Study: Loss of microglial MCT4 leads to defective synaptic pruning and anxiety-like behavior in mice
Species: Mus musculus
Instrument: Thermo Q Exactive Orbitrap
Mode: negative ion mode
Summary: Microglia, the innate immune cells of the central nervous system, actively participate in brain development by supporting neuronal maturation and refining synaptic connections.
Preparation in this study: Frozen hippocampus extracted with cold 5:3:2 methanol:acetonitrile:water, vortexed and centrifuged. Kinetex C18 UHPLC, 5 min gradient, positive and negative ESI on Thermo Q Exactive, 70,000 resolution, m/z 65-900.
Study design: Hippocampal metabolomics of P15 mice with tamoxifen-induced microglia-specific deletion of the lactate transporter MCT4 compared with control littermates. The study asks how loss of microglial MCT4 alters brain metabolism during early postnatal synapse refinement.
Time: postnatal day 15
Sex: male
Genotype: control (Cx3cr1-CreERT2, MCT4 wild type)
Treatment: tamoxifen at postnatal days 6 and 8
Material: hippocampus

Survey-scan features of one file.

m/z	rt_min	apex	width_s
163.839	0.57	2.7e4	1
163.024	0.57	2.4e4	4
378.012	0.58	9.8e4	2
335.965	0.58	9.6e4	2
242.991	0.58	9.0e4	2
98.965	0.58	8.3e4	2
126.986	0.58	7.7e4	2
208.985	0.58	7.6e4	2
112.953	0.58	7.1e4	2
72.991	0.58	6.9e4	3
125.000	0.58	6.8e4	2
294.029	0.58	6.1e4	2
263.070	0.58	5.5e4	1
519.031	0.58	5.4e4	2
301.065	0.58	4.6e4	2
92.926	0.58	4.5e4	2
586.036	0.58	3.5e4	2
224.924	0.58	3.4e4	2
219.969	0.58	3.2e4	4
174.018	0.58	3.1e4	5
122.974	0.58	2.8e4	2
335.079	0.58	1.0e5	1
220.032	0.58	1.0e5	2
489.142	0.58	9.7e4	2
189.039	0.58	7.9e4	1
152.994	0.58	7.5e4	2
226.996	0.58	7.2e4	3
209.029	0.58	7.0e4	2
628.081	0.58	6.9e4	2
287.052	0.58	6.7e4	2
502.029	0.58	6.7e4	2
290.088	0.58	6.2e4	2
446.056	0.58	6.0e4	3
413.072	0.58	5.3e4	2
152.533	0.58	5.3e4	2
400.041	0.58	5.2e4	1
315.096	0.58	5.2e4	2
177.984	0.58	5.2e4	1
357.947	0.58	5.0e4	2
379.007	0.58	4.9e4	1
566.105	0.58	4.6e4	1
116.034	0.58	4.6e4	3
199.037	0.58	4.4e4	3
197.969	0.58	4.2e4	4
545.072	0.58	4.0e4	1
669.134	0.58	3.9e4	1
76.519	0.58	3.7e4	2
643.049	0.58	3.4e4	1
476.984	0.58	3.4e4	1
322.114	0.58	2.6e4	2
693.118	0.59	9.6e4	1
182.058	0.59	8.5e4	4
328.058	0.59	8.4e4	3
542.009	0.59	8.3e4	1
529.121	0.59	8.0e4	1
134.045	0.59	7.7e4	1
479.093	0.59	6.9e4	1
587.119	0.59	6.0e4	2
122.984	0.59	5.2e4	3
751.116	0.59	4.9e4	1
426.035	0.59	4.2e4	3
155.008	0.59	2.0e4	1
141.008	0.59	3.4e4	2
406.001	0.59	2.8e4	2
286.060	0.59	2.0e4	2
94.923	0.59	1.9e4	2
466.013	0.59	1.5e4	2
99.007	0.60	4.4e4	3
133.990	0.60	3.0e4	2
156.924	0.60	2.1e4	2
126.904	0.60	1.7e4	2
356.029	0.60	1.7e4	2
199.966	0.60	1.6e4	2
324.081	0.60	1.6e4	2
223.926	0.60	2.2e4	2
303.012	0.60	1.7e4	2
192.958	0.60	1.0e4	2
259.970	0.61	6.1e4	4
247.970	0.61	5.9e4	2
403.555	0.61	2.7e4	2
249.966	0.61	2.5e4	2
233.955	0.61	2.0e4	2
168.027	0.62	1.0e5	2
127.000	0.62	7.3e4	3
164.956	0.62	2.9e4	2
174.955	0.62	2.7e4	2
177.967	0.62	2.7e4	2
229.998	0.62	2.6e4	2
137.034	0.62	2.6e4	2
211.038	0.62	2.5e4	2
217.988	0.62	2.0e4	2
198.917	0.62	1.7e4	2
160.976	0.63	9.9e4	2
537.050	0.63	8.4e4	1
235.973	0.63	8.0e4	3
234.975	0.63	6.8e4	2
536.066	0.63	3.8e4	1
146.960	0.63	3.8e4	2
496.087	0.63	3.2e4	2
221.957	0.63	2.8e4	2
